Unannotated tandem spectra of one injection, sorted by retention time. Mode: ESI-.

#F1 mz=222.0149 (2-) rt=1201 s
strong (>30%): 78.9588 140.0120
weak (<5%): 59.0133

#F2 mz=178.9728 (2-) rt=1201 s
strong (>30%): 96.9696
medium (5-30%): 78.9588

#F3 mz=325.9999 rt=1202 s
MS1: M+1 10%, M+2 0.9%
strong (>30%): 78.9588 184.9599 243.9969
medium (5-30%): 59.0133 160.9622 161.9939
weak (<5%): 88.0401 227.1152 244.1415

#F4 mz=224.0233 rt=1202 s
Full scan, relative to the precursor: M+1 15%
strong (>30%): 59.0133 60.0166
medium (5-30%): 141.0171 142.0205
weak (<5%): 78.9588 126.0561 141.9944

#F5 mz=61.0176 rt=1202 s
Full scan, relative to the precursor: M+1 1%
strong (>30%): 61.0176

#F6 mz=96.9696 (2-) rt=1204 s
strong (>30%): 78.9588
medium (5-30%): 96.9696

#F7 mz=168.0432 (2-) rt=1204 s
strong (>30%): 78.9588
medium (5-30%): 168.0433

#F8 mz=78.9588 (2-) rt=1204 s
strong (>30%): 78.9588

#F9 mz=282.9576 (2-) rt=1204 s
strong (>30%): 59.0133 78.9588 200.9548
medium (5-30%): 118.9696
weak (<5%): 141.0169

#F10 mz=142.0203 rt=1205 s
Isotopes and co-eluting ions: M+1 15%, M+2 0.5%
strong (>30%): 59.0133 60.0167

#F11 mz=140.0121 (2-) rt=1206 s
strong (>30%): 78.9588
medium (5-30%): 59.0133 140.0120

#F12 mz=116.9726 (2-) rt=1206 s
strong (>30%): 59.0133
medium (5-30%): 73.0291 116.9728
weak (<5%): 74.9617 99.0089

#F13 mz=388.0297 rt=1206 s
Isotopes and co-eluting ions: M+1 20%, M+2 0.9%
strong (>30%): 59.0133 141.0171 142.0204
medium (5-30%): 60.0167

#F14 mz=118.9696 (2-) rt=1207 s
strong (>30%): 76.9698 94.9806
medium (5-30%): 59.0133 60.9746 101.0064 117.0014 137.0277
weak (<5%): 118.9696

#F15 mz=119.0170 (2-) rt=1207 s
strong (>30%): 76.9697 119.0171
medium (5-30%): 59.0133 94.9806
weak (<5%): 60.9746 101.0065 117.0014 137.0276

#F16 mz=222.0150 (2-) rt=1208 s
strong (>30%): 78.9588 140.0120

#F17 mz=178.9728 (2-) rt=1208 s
strong (>30%): 96.9696
medium (5-30%): 78.9588

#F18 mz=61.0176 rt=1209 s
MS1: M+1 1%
strong (>30%): 61.0176

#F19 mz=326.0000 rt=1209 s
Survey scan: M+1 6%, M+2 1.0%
strong (>30%): 78.9588 184.9599 243.9969
medium (5-30%): 59.0133 160.9624 161.9939
weak (<5%): 141.0171 244.1670

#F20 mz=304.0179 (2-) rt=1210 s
strong (>30%): 78.9588 140.0119
medium (5-30%): 202.1197 260.8927
weak (<5%): 59.0133 162.9126 184.9599 221.9492 222.0150

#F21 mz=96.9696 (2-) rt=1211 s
strong (>30%): 78.9588
medium (5-30%): 96.9696

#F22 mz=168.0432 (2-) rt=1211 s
strong (>30%): 78.9588
weak (<5%): 168.0433

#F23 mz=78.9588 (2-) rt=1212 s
strong (>30%): 78.9588

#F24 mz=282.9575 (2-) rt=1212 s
strong (>30%): 59.0133 78.9588 200.9548
medium (5-30%): 118.9696
weak (<5%): 141.0170

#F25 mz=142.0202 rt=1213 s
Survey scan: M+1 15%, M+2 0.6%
strong (>30%): 59.0133 60.0167

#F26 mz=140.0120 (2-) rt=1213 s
strong (>30%): 78.9588
medium (5-30%): 59.0133 140.0119

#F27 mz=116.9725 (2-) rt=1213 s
strong (>30%): 59.0133
medium (5-30%): 73.0292 116.9726
weak (<5%): 71.0498 99.0085 99.9259 110.2976

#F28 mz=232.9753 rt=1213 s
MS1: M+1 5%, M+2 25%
strong (>30%): 59.0133
medium (5-30%): 188.9858

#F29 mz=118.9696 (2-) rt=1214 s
strong (>30%): 76.9697 94.9806
medium (5-30%): 59.0133 60.9746 101.0065 117.0016 137.0278

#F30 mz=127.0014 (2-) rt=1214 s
strong (>30%): 59.0133
medium (5-30%): 83.0501
weak (<5%): 85.0292

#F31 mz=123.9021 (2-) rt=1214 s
strong (>30%): 123.9021
weak (<5%): 79.9569

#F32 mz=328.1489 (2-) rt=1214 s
strong (>30%): 202.1199
medium (5-30%): 74.0244 158.1300 184.1093 246.1459
weak (<5%): 145.0983 181.0598

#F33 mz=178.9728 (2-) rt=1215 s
strong (>30%): 96.9696
medium (5-30%): 78.9587

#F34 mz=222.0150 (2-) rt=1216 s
strong (>30%): 78.9588 140.0119

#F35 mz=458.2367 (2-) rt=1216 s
strong (>30%): 184.1093 309.1682 367.1740 384.2006
medium (5-30%): 74.0244 87.0562 113.0357 118.0511 131.0463 136.0405 155.0941 172.1205 210.1249 221.0669 228.0992 252.1467 298.1884 327.1790 340.2106 342.1788 357.1897 414.2115

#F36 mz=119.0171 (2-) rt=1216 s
strong (>30%): 76.9697 119.0171
medium (5-30%): 59.0133 94.9805
weak (<5%): 60.9746 101.0064 117.0015 137.0279

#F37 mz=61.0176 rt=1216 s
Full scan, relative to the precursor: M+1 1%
strong (>30%): 61.0176

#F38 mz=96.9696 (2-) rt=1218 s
strong (>30%): 78.9587
medium (5-30%): 96.9696

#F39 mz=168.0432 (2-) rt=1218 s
strong (>30%): 78.9588
medium (5-30%): 168.0433

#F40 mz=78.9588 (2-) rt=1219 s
strong (>30%): 78.9588

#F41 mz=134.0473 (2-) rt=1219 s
strong (>30%): 134.0473
medium (5-30%): 107.0363
weak (<5%): 61.9696 71.0792 75.6820 76.7967 84.5529 92.0252 100.2125 103.1328 123.9716 130.3503 140.3238

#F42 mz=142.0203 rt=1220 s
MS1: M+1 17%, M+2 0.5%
strong (>30%): 59.0133 60.0167

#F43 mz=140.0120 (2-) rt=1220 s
strong (>30%): 78.9588
medium (5-30%): 59.0133 140.0119

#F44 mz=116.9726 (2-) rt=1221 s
strong (>30%): 59.0133 73.0292
medium (5-30%): 99.9257 116.9726
weak (<5%): 70.2957 71.0499 71.3643 91.6328 97.0117 99.0089 113.4324

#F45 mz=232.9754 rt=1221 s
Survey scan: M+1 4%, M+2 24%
strong (>30%): 59.0133
medium (5-30%): 188.9858

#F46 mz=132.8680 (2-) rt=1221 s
strong (>30%): 132.8680
medium (5-30%): 115.0038
weak (<5%): 71.0135

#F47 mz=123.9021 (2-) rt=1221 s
strong (>30%): 123.9021
weak (<5%): 79.9571

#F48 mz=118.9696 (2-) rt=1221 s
strong (>30%): 76.9697 94.9806
medium (5-30%): 59.0133 60.9746 101.0064 117.0015 137.0276
weak (<5%): 91.6321

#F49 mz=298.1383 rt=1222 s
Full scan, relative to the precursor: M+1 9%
strong (>30%): 216.1355
medium (5-30%): 88.0403 172.1457

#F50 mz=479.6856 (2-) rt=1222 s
strong (>30%): 71.0134 101.0244 115.0877 179.0464 221.0668 295.1414 313.1518
medium (5-30%): 73.0291 83.0136 85.0294 89.0243 96.0090 100.0404 113.0245 113.0358 119.0350 153.0671 161.0456 196.0731 202.0721 212.1042 262.0931

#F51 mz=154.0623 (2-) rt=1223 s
strong (>30%): 154.0624
medium (5-30%): 72.0087 78.9588 81.0456 93.0457 108.0568 110.0724 136.0518 137.0357
weak (<5%): 67.0296 74.0243 80.0377 96.9697 109.0407 118.0411

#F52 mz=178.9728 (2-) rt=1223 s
strong (>30%): 96.9696
medium (5-30%): 78.9588

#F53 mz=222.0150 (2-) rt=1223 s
strong (>30%): 78.9588 140.0120

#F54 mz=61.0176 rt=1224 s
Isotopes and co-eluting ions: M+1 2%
strong (>30%): 61.0176

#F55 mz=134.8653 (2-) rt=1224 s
strong (>30%): 134.8655
weak (<5%): 75.0084

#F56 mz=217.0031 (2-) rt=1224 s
strong (>30%): 59.0133 174.9926
medium (5-30%): 88.0403 96.9696 173.1489 217.0033
weak (<5%): 78.9588 89.0436

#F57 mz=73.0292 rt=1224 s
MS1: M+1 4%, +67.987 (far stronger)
strong (>30%): 73.0291
weak (<5%): 57.9662 61.9767

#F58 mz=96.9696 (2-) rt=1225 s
strong (>30%): 78.9588
medium (5-30%): 96.9696

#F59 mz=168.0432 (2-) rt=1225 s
strong (>30%): 78.9588
weak (<5%): 168.0433

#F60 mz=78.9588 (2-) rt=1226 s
strong (>30%): 78.9588

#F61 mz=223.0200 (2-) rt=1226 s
strong (>30%): 59.0133
medium (5-30%): 78.9588 141.0171
weak (<5%): 140.0120

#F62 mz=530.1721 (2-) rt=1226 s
strong (>30%): 113.0245
medium (5-30%): 59.0133 71.0135 85.0293 86.0246 89.0243 95.0138 131.0351
weak (<5%): 161.0457 530.1719

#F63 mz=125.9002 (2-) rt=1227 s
strong (>30%): 125.8999

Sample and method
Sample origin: Mus musculus
Acquired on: Thermo Exactive Plus Orbitrap
Study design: Mouse bone marrow-derived macrophages were stimulated with LPS, cystine starvation, or both to study a lytic cell death driven by innate immune signaling and metabolic disruption. Polar metabolites were profiled by untargeted HILIC LC-MS in positive and negative modes.
Material: bone marrow-derived macrophages
Treatment: cystine starvation
Genotype: wild type
Time: 9 h
Method: HILIC, negative mode
Study: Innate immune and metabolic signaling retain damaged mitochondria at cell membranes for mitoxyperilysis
